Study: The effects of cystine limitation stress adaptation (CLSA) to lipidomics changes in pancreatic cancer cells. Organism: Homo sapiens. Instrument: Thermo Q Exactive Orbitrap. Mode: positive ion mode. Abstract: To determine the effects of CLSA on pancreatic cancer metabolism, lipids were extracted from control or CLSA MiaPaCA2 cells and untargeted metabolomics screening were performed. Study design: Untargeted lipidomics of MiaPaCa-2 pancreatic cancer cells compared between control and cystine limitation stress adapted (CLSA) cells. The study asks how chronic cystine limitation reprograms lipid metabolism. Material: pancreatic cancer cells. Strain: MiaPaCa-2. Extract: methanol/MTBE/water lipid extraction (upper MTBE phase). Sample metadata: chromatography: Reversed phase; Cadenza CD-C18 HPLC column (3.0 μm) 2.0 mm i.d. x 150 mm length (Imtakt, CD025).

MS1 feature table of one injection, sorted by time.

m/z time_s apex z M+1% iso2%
346.2952 312 1.5e6 - - -
521.3517 312 3.6e5 - - -
404.2280 314 6.3e5 - - -
364.2693 316 9.5e5 - - -
424.3057 316 7.2e5 - - -
144.1748 318 4.3e6 - - -
396.3110 318 3.5e6 1 23 -
480.3073 318 1.6e6 1 36 -
508.4001 318 1.1e6 - - -
332.3312 318 1.0e6 - - -
520.4002 318 7.7e5 - - -
480.4049 318 5.2e5 - - -
466.3530 318 4.6e5 - - -
283.1540 318 3.9e5 - - -
270.2064 318 3.8e5 - - -
456.4048 318 3.4e5 - - -
182.9853 321 8.4e5 - - -
536.4314 321 5.8e5 - - -
494.3843 321 5.3e5 - - -
480.3686 321 4.8e5 - - -
379.2838 321 4.0e5 - - -
552.3379 321 3.8e5 - - -
272.2584 323 8.6e5 - - -
534.4156 323 7.3e5 1 33 -
402.3580 323 6.4e5 - - -
422.3396 323 5.5e5 - - -
365.2365 323 4.7e5 - - -
300.2899 323 4.4e5 - - -
356.3523 326 2.2e6 1 29 -
255.2318 326 1.1e6 - - -
342.3366 326 1.0e6 - - -
416.3736 326 8.7e5 - - -
314.2326 326 8.5e5 - - -
314.3054 326 6.4e5 - - -
444.4049 326 6.2e5 - - -
386.3629 326 4.5e5 - - -
269.2475 326 3.7e5 - - -
450.3216 329 9.5e5 1 15 -
509.3717 329 7.0e5 - - -
328.3211 329 6.4e5 - - -
357.2999 329 5.0e5 - - -
298.2741 329 4.9e5 - - -
302.2689 329 3.3e5 - - -
144.1747 330 4.1e6 - - -
374.3265 330 1.7e6 1 30 -
458.4206 330 1.1e6 1 39 -
223.0966 330 3.7e5 - - -
400.3423 330 3.3e5 - - -
436.3421 332 1.5e6 1 25 -
394.2954 332 5.2e5 - - -
430.3892 332 5.0e5 - - -
167.1068 332 4.8e5 - - -
408.3106 332 3.6e5 - - -
422.3264 335 2.0e6 1 34 -
335.2216 335 1.2e6 - - -
152.0707 335 6.1e5 - - -
344.2796 335 5.3e5 - - -
452.3371 335 4.3e5 - - -
313.2736 335 3.8e5 - - -
144.1748 336 3.9e6 - - -
506.4228 338 5.6e5 - - -
419.3186 340 1.4e6 - - -
506.3609 340 1.1e6 1 28 -
520.4394 340 7.5e5 1 37 -
414.3942 340 5.6e5 - - -
438.2336 340 4.1e5 - - -
345.2466 340 4.1e5 - - -
171.1492 343 1.1e6 - - -
344.3160 343 4.2e5 - - -
412.3787 348 4.8e5 - - -
171.1573 348 3.6e5 - - -
372.3109 350 1.8e6 1 37 -
392.3522 350 4.8e5 - - -
406.3681 352 9.1e5 1 36 -
456.4048 352 3.5e5 - - -
430.2435 355 3.9e5 - - -
163.1329 355 3.3e5 - - -
300.2535 357 3.4e5 - - -
438.2976 359 1.9e6 1 28 -
700.3735 359 4.4e5 - - -
334.2952 362 4.5e5 - - -
141.1387 362 3.6e5 - - -
508.3766 364 1.8e6 1 33 -
330.3002 364 7.0e5 - - -
460.4361 364 4.6e5 - - -
464.2493 364 4.5e5 - - -
332.2795 364 4.0e5 - - -
270.2792 364 3.8e5 - - -
333.2103 364 3.4e5 - - -
154.1591 364 3.3e5 - - -
328.2118 367 7.1e5 - - -
414.2851 367 5.8e5 - - -
286.2013 367 5.5e5 - - -
376.3423 367 5.5e5 - - -
418.3892 367 3.8e5 - - -
314.2841 367 3.8e5 - - -
522.2914 367 3.6e5 - - -
784.4669 369 3.9e5 - - -
179.1068 371 3.9e5 - - -
510.3557 371 3.9e5 - - -
309.3264 373 2.0e6 1 22 -
260.1857 373 1.1e6 - - -
506.3610 373 7.4e5 - - -
372.3473 373 4.5e5 - - -
276.1442 376 7.1e5 - - -
294.1916 376 3.8e5 - - -
440.3138 378 3.5e6 1 27 -
540.4029 378 8.3e5 - - -
343.3682 378 4.5e5 - - -
256.2635 380 2.3e6 1 23 -
357.3839 380 7.5e5 - - -
376.1967 382 7.2e5 - - -
223.0965 382 3.9e5 - - -
258.1338 382 3.4e5 - - -
300.2898 384 1.1e6 - - -
493.3767 384 1.1e6 1 39 -
439.2823 384 5.6e5 - - -
365.2366 386 5.3e5 - - -
344.2432 387 2.1e6 - - -
466.3291 387 6.0e5 - - -
478.3377 387 4.7e5 - - -
307.3108 387 4.5e5 - - -
494.3609 387 4.1e5 - - -
303.2360 387 3.3e5 - - -
474.3064 390 8.9e5 - - -
416.2280 390 3.4e5 - - -
437.2577 392 4.6e5 - - -
262.2013 392 3.5e5 - - -
370.3680 392 3.3e5 - - -
416.3009 394 9.8e5 - - -
379.2520 394 5.2e5 - - -
373.2780 394 3.6e5 - - -
199.2170 394 3.3e5 - - -
282.2217 396 3.8e6 1 24 -
534.3639 396 5.3e5 - - -
167.0129 396 4.8e5 - - -
538.3587 396 3.9e5 - - -
508.2755 396 3.7e5 - - -
282.2793 399 6.9e5 - - -
328.2845 399 5.3e5 - - -
339.1415 399 4.7e5 - - -
492.4051 399 4.3e5 - - -
360.3107 399 4.2e5 - - -
462.3425 399 3.4e5 - - -
440.4100 402 3.0e6 1 34 -
326.3053 402 1.6e6 1 26 -
444.2957 402 8.6e5 - - -
215.1279 402 8.1e5 - - -
398.3265 402 6.6e5 - - -
553.3852 402 6.5e5 - - -
311.2581 402 5.6e5 - - -
337.2051 402 5.0e5 - - -
427.4258 402 4.9e5 - - -
477.3255 402 4.7e5 - - -
165.0912 402 4.7e5 - - -
358.3679 402 4.4e5 - - -
474.2702 402 4.2e5 - - -
169.1700 402 4.1e5 - - -
554.1759 402 4.1e5 - - -
469.2912 402 3.6e5 - - -
465.2890 402 3.5e5 - - -
414.2486 402 3.4e5 - - -
327.1415 402 3.4e5 - - -
568.3331 402 3.4e5 - - -
335.2259 402 3.3e5 - - -
404.3009 404 1.0e6 - - -
396.2229 404 6.8e5 - - -
564.3383 404 4.3e5 - - -
394.2801 404 3.9e5 - - -
466.3015 404 3.6e5 - - -
185.1731 404 3.3e5 - - -
384.3471 407 3.7e5 - - -
182.9853 411 2.9e6 - - -
184.9857 411 7.5e5 - - -
144.9822 411 7.3e5 - - -
488.3583 411 4.6e5 - - -
495.3000 411 3.7e5 - - -
291.1996 414 3.6e5 - - -
433.3343 414 3.3e5 - - -
173.2094 417 4.8e5 - - -
182.1905 417 3.4e5 - - -
400.2332 419 3.3e5 - - -
312.3624 421 1.4e6 1 27 -
334.2588 421 5.5e5 - - -
432.2230 421 4.0e5 - - -
144.1747 423 4.1e6 - - -
256.2635 423 9.4e5 - - -
361.2416 423 5.7e5 - - -
314.2688 423 4.2e5 - - -
168.1748 423 3.4e5 - - -
494.3607 427 3.8e5 - - -
237.1696 427 3.6e5 - - -
500.3217 430 3.4e5 - - -
311.2580 431 6.4e5 - - -
401.2729 431 3.9e5 - - -
412.3786 431 3.7e5 - - -
255.1591 433 7.1e5 - - -
328.2845 433 3.9e5 - - -
336.2531 435 1.2e6 1 20 -
428.3734 435 8.0e5 - - -
